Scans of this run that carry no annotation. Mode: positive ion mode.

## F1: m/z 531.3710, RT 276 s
417.158 100
335.177 31
361.094 23
531.373 20
279.114 17
271.206 12
223.051 12
305.033 10
419.159 8
215.144 8
59.063 6
475.225 5
477.380 4
418.164 3

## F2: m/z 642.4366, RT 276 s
621.312 100
509.186 56
565.248 24
453.123 23
223.051 16
625.404 14
279.115 13
271.205 8
642.440 8
625.320 7
335.177 7
119.086 6
433.156 5
397.058 5

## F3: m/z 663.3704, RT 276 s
659.266 100
621.307 35
509.187 14
625.414 8
565.249 6
625.321 5
453.122 5
642.439 4

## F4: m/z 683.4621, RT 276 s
659.267 100
623.312 55
621.309 38
509.183 16
683.465 12
625.410 11
622.314 10
565.249 9
511.188 9
567.251 8
510.189 6
663.371 5
625.316 5
453.122 5

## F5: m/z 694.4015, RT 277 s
694.400 100
659.267 57
623.313 48
579.533 24
621.311 18
74.098 13
511.193 10
683.468 9
510.188 8
509.187 8
622.315 8
567.253 7
625.416 5
683.381 4

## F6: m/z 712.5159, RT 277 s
694.400 100
659.274 31
623.313 28
579.537 25
621.307 17
511.189 7
509.183 7
567.254 6
683.460 6
683.382 4
625.423 3
622.311 3
510.195 3
694.549 3

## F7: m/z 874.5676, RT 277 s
694.395 100
659.267 30
579.538 26
623.316 22
712.427 10
567.250 7
621.300 5
683.457 4
509.181 4
621.322 4
694.525 4
683.375 4
565.243 4
511.203 3

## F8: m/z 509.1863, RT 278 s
509.183 100
149.023 29
223.052 27
419.317 22
453.121 15
293.172 5
397.058 5
279.113 5
241.062 4
275.164 3
419.161 3
297.126 2
167.036 2
141.068 2

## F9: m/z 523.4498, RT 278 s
509.186 100
223.051 29
453.126 20
419.311 12
149.021 6
397.064 5
279.115 5
241.062 5
293.175 3
297.122 2

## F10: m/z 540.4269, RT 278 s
509.181 100
223.051 21
419.314 10
453.123 10
279.114 6
453.139 5
241.058 5
397.054 5
523.453 4
177.091 4
523.427 3
293.173 3
191.106 3
253.105 3

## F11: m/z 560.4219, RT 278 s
509.181 100
453.124 23
223.051 14
540.424 10
419.313 9
397.063 9
177.089 7
293.170 5
397.308 5
241.057 5
235.099 5
191.104 4
523.397 4
523.442 4

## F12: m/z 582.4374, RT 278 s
509.183 100
431.336 29
565.244 23
453.125 23
413.325 19
565.407 18
223.051 17
540.435 10
129.054 7
525.462 7
419.308 7
397.061 6
523.454 6
582.433 6

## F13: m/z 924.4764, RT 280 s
902.496 100
717.484 22
924.473 15
695.504 5
207.997 5
815.459 4
837.444 4

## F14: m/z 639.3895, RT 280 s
622.313 100
566.250 66
510.188 48
509.184 37
565.248 25
335.177 18
336.181 18
453.122 17
454.126 17
621.310 16
279.114 14
624.134 14
272.209 12
271.205 12

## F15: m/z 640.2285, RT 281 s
623.317 100
567.254 39
510.190 36
511.191 34
622.315 19
566.252 17
454.127 12
455.129 9
509.186 9
336.181 8
280.118 7
223.052 6
279.114 6
337.184 6

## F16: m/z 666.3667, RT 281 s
623.318 100
511.193 88
510.190 48
666.369 41
567.256 37
455.129 30
454.125 26
621.309 16
223.052 16
280.119 13
224.056 12
509.185 11
279.115 10
566.250 8

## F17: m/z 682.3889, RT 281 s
622.315 100
679.366 42
510.190 32
566.253 30
509.187 16
621.312 16
565.249 9
454.127 7
336.181 7
335.178 6
453.124 5
279.115 5
223.052 4
271.206 3

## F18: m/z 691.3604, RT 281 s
510.190 100
622.317 90
566.254 49
509.188 47
454.128 30
453.125 22
223.052 16
279.116 15
565.246 12
336.181 11
335.175 10
691.365 10
280.118 9
272.209 8

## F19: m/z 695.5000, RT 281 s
695.505 100
622.314 37
510.188 37
566.252 16
509.188 15
454.124 8
691.365 7
580.539 7
453.126 6
74.098 5
621.313 5
565.253 5
279.117 2
223.051 2

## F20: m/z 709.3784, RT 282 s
695.505 100
88.113 77
622.314 22
89.116 18
510.192 16
695.393 14
621.310 12
509.188 8
566.251 8
580.543 7
691.366 5
707.158 4
454.128 3
565.250 3

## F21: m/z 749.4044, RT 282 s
709.421 100
129.103 17
720.413 13
738.412 13
720.285 8
749.404 6
621.306 5
695.492 4
695.404 4
509.187 2

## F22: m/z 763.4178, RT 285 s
708.418 100
143.154 17
143.118 7
721.313 2

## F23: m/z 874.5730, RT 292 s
874.566 100
597.488 92
857.516 20
339.331 7
313.273 5

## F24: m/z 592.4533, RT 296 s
592.450 100
458.420 79
325.309 10
174.148 5

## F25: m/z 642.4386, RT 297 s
592.451 100
458.419 21
625.410 11
642.439 7

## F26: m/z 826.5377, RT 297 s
592.451 100
683.469 81
826.527 76
625.410 22
458.421 15
184.072 11
642.450 10
683.377 7
419.315 6
391.285 6
623.337 5
642.410 3
625.451 3
505.356 3

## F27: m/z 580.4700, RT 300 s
354.373 100
301.141 50
302.144 44
413.305 39
580.469 23
395.390 21
412.291 15
395.264 13
412.427 12
133.065 12
284.297 7
59.062 6
429.308 3
337.227 3

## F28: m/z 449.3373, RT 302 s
413.268 100
59.063 60
449.337 24
391.287 8
301.140 6
149.023 6
393.290 3

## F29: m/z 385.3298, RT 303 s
366.268 100
366.381 43
317.112 29
284.297 22
59.062 17
366.362 16
279.087 14
366.174 7
143.069 6
366.198 6
213.115 5
317.197 4
366.294 3
366.133 3

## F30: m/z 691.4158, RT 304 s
675.542 100
184.073 70
413.266 33
455.314 21
675.431 15
301.142 14
691.417 8
366.261 5
366.379 4

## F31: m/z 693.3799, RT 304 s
675.543 100
413.266 56
184.074 30
301.145 20
455.312 14
675.426 14
691.419 12
366.268 4
691.514 4
691.389 3
691.363 3
414.261 3
59.061 3

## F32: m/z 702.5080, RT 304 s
675.551 100
697.527 87
702.514 53
413.265 51
184.073 32
638.455 21
301.144 18
691.421 18
675.446 12
455.314 11
693.381 11
693.455 10
414.269 10
693.414 8

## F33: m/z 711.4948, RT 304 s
711.502 100
702.505 36
675.547 33
697.525 33
184.072 17
413.268 16
59.063 13
693.399 10
638.454 8
691.420 6
514.461 5
301.146 4
455.309 4
675.428 4

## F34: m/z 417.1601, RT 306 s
340.358 100
368.425 83
417.161 20
410.258 10
410.404 10
235.170 6
368.362 5
368.336 3
361.113 3
340.193 3
368.265 3
150.024 3
147.026 3
149.021 3

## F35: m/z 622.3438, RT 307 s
433.328 100
340.357 54
368.423 51
119.085 34
605.318 33
605.410 29
149.023 24
520.438 16
566.253 15
417.157 14
510.200 12
417.245 12
509.184 11
275.162 10

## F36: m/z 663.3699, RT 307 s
622.320 100
433.330 50
605.419 29
368.423 27
605.327 22
663.361 21
340.355 21
510.188 17
622.431 15
417.165 14
493.189 13
622.462 12
59.064 11
520.460 9

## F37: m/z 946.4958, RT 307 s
930.527 100
946.491 18
745.516 15
531.217 7
207.998 5
843.485 4
723.532 3
859.461 3

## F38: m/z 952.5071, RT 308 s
930.527 100
952.506 75
946.488 35
531.217 17
865.476 14
745.518 12
859.459 7
843.494 4
723.528 2
838.483 2

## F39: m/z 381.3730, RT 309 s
353.358 100
338.345 70
102.127 23
338.216 15
353.272 13
338.238 10
353.241 7
321.316 5
103.130 5
195.122 5
261.121 5
226.218 4
321.195 4
265.277 4

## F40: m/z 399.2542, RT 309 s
353.362 100
338.341 51
353.177 27
299.151 24
381.229 22
381.287 18
338.221 18
59.062 17
321.324 11
381.311 10
340.355 8
353.261 7
381.325 7
353.149 6

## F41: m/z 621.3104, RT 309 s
592.452 100
621.310 47
301.140 21
509.186 10
565.248 8
335.179 3
353.357 3
453.126 3
279.113 2
338.343 2
223.050 2
399.312 2
271.207 2

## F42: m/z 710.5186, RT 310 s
701.561 100
184.072 46
678.507 10
683.551 2

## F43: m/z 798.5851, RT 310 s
701.559 100
391.281 20
184.072 20
678.505 9
710.516 9
710.424 7
149.022 5

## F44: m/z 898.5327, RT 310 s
599.504 100
876.557 59
701.557 18
859.535 14
898.534 9
313.274 7
184.073 5
391.285 3

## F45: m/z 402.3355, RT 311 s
149.023 100
329.290 17
157.098 15
329.188 14
402.339 10
329.270 9
312.328 6
131.083 6
385.331 5
142.085 4
161.093 4
252.998 4
309.242 4
173.125 4

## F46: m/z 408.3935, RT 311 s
149.023 100
391.282 21
167.033 15
329.289 12
279.158 5
71.086 4
195.122 4
157.098 4
130.158 3
113.133 3
209.071 3
57.073 3
385.331 3
174.983 3

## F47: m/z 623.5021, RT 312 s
149.023 100
391.286 29
623.508 19
167.033 15
279.160 13
329.294 9
402.343 7
329.276 6
195.121 6
329.196 5
59.062 4
408.252 3
408.367 3
157.099 3

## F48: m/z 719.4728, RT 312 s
623.507 100
700.500 89
391.287 48
149.022 44
700.528 31
700.574 31
219.175 30
700.458 29
623.586 29
641.416 27
702.449 22
623.405 20
623.319 19
623.541 18

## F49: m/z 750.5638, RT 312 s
700.490 100
750.569 54
623.499 45
719.472 40
219.173 39
391.287 34
623.318 32
184.074 29
149.025 17
719.559 15
623.588 14
719.377 14
329.285 13
700.557 12

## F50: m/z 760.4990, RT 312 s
750.557 100
184.072 75
700.491 58
623.500 53
702.555 47
619.477 34
719.510 31
391.284 30
719.435 27
700.533 24
750.497 22
702.579 22
219.171 21
719.461 20

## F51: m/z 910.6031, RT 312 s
852.557 100
725.542 43
184.073 10
724.537 7
723.530 4
575.503 3
760.587 2

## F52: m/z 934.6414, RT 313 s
910.554 100
725.543 95
852.557 91
934.634 25
724.540 14
723.539 8
749.425 4
184.074 3

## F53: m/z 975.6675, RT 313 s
910.550 100
852.555 81
725.541 80
975.672 62
934.642 34
724.533 11
723.536 7
693.367 5
527.296 4
749.441 4
581.235 3
637.303 3
749.417 3
876.543 3

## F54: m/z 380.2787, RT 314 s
301.142 100
102.128 20
149.023 12

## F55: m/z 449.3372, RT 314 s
413.266 100
59.063 91
301.140 62
449.339 32
380.393 3
380.266 2

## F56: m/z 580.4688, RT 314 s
413.268 100
301.141 61
449.336 60
302.145 18
363.178 7
413.390 6
492.321 5
396.273 5
492.450 5
492.416 4
492.469 4
59.065 4
307.113 4
251.054 3

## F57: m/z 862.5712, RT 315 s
858.577 100
822.506 47
862.569 10
673.520 5

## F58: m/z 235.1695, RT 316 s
235.167 100
179.106 36
57.072 30
118.126 15
57.085 5
174.083 2

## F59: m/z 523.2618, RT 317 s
523.261 100
447.348 78
159.080 73
505.404 46
149.023 39
391.281 24
131.087 14
307.189 13
215.082 12
159.021 9
253.123 7
279.159 7
167.034 6
447.273 6

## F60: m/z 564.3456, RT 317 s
523.260 100
159.080 60
447.349 60
564.349 36
505.402 32
391.285 23
219.173 22
215.083 14
307.191 14
346.176 13
159.020 12
149.022 12
260.167 8
131.086 8

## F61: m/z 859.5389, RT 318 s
828.555 100
850.545 40
736.526 28
599.504 12
59.063 11
711.498 8
184.073 7
667.471 6
791.458 6
755.536 5
469.332 4
413.268 4
674.521 4
832.586 3

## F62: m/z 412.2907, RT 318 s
395.266 100
395.388 100
59.051 77
59.062 54
175.130 40
386.468 40
87.045 30
230.259 23
395.291 20
230.233 15
57.070 4

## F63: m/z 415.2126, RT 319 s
119.086 100
412.290 51
395.265 35
415.219 33
412.418 24
412.353 14
412.377 14
395.387 14
233.168 10
412.220 10
227.756 10
395.282 10
338.357 9
149.138 8

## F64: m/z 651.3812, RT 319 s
447.348 100
595.313 66
149.023 50
159.078 38
651.380 36
539.241 28
415.264 26
412.278 22
253.118 20
395.380 18
415.213 18
175.013 17
483.208 16
595.348 16

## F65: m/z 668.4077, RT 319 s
651.375 100
595.317 54
159.079 21
253.122 15
539.254 14
447.351 14
668.407 13
415.274 12
231.077 9
215.143 9
651.526 8
149.023 6
163.113 5
309.183 4

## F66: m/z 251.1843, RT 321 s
149.024 100
59.052 37
121.031 23
117.092 23
149.061 15
57.039 9

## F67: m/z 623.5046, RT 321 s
621.348 100
469.329 26
623.501 14
415.179 5
509.188 4
534.456 4
565.247 2
239.083 2

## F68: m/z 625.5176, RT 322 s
625.520 100
621.346 81
623.502 18
469.328 17
623.353 15
339.288 10
534.454 4
415.179 4
509.185 3
565.242 2
203.178 2

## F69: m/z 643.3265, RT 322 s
625.520 100
621.341 65
623.502 13
469.332 11
339.287 10
623.351 7
509.189 2
565.246 2
625.367 2

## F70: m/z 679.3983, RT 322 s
653.439 100
625.519 77
59.063 44
643.304 40
621.352 38
656.449 29
673.477 22
673.364 20
623.500 8
623.357 5
469.339 5
653.584 4
673.577 4
339.287 3

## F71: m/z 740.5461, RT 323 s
679.370 100
740.543 87
653.440 16
625.519 16
717.589 15
88.113 14
184.073 10
621.341 8
656.445 5
673.351 3
673.466 3
717.537 3
643.310 3
673.491 2

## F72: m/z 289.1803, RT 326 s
151.027 100
150.026 89
149.023 68
207.090 14
123.037 8
281.156 7
206.085 6
122.032 3
152.150 2
151.051 2

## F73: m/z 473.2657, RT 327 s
447.346 100
149.022 44
289.180 15
307.189 8
447.286 2

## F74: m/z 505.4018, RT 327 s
447.346 100
59.062 57
505.399 30
165.090 21
463.376 12
149.023 8
289.178 7
211.097 7
498.416 7
307.188 5
429.359 3
498.346 3
193.085 3
473.331 3

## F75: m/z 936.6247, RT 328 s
878.568 100
936.621 33
900.554 31
717.487 11
184.072 9
841.481 8

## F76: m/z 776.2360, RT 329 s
692.523 100
776.225 79
184.072 43
371.101 31
355.069 24
445.118 16
429.086 13
299.063 11
359.028 10
503.108 9
741.201 9
297.081 5
223.065 5
285.012 4

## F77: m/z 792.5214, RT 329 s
792.514 100
776.232 76
692.523 58
385.272 53
371.100 33
355.071 30
429.088 19
445.121 17
776.524 15
299.061 14
359.030 14
741.193 12
503.105 12
184.073 11

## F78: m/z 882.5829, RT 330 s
882.578 100
880.578 34
184.073 15
697.516 10
185.076 6
186.077 4
695.500 1
879.765 1

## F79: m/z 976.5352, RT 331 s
882.582 100
976.537 42
697.516 13
880.578 6
184.073 6
185.077 3
882.501 2
186.078 2

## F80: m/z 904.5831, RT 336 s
904.586 100
842.581 93
627.535 25
184.074 11
887.566 4

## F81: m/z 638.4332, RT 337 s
621.311 100
609.382 61
509.185 25
638.432 22
565.247 16
453.126 6
335.177 5
279.115 4
88.113 4
223.052 3
271.205 3

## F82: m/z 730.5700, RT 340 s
718.594 100
184.074 80
717.593 27
700.584 9
185.076 4
699.581 3
718.508 2

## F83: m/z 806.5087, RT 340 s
756.555 100
184.073 38
730.533 8
185.077 5
370.174 3
588.341 3
718.591 3
219.173 2
220.179 2

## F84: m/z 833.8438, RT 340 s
806.527 100
184.074 11
756.553 11
185.078 2

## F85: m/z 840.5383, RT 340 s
806.530 100
840.538 76
833.580 45
699.517 39
697.507 12
698.513 9
756.556 8
184.073 7
580.540 6
782.562 5
651.538 2
185.078 2

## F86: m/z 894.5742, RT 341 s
858.506 100
717.487 27
854.570 19
894.574 16
815.460 13
695.501 11
836.523 11

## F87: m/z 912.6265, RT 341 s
858.505 100
854.569 34
695.504 28
717.481 26
836.518 25
894.576 25
727.559 20
815.458 9
726.556 2
184.073 2

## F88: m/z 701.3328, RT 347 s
184.073 100
120.095 27
59.059 19
684.504 13
119.083 11
684.465 6
60.067 6
133.068 6
121.092 5
125.004 3

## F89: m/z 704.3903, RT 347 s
184.073 100
185.075 41
686.568 17
702.336 8
124.999 7
184.961 6
184.856 3
86.097 3

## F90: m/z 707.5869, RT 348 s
184.073 100
185.076 23
705.289 5
125.000 2

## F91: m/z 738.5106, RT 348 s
738.520 100
597.488 69
707.545 39
184.073 21
311.258 7
185.076 5
720.535 2

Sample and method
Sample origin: Mus musculus
Sample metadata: material: retinal tissue; genotype: Abca1/Abcg1 double knockout, cone specific; time: 1 year old
Dataset: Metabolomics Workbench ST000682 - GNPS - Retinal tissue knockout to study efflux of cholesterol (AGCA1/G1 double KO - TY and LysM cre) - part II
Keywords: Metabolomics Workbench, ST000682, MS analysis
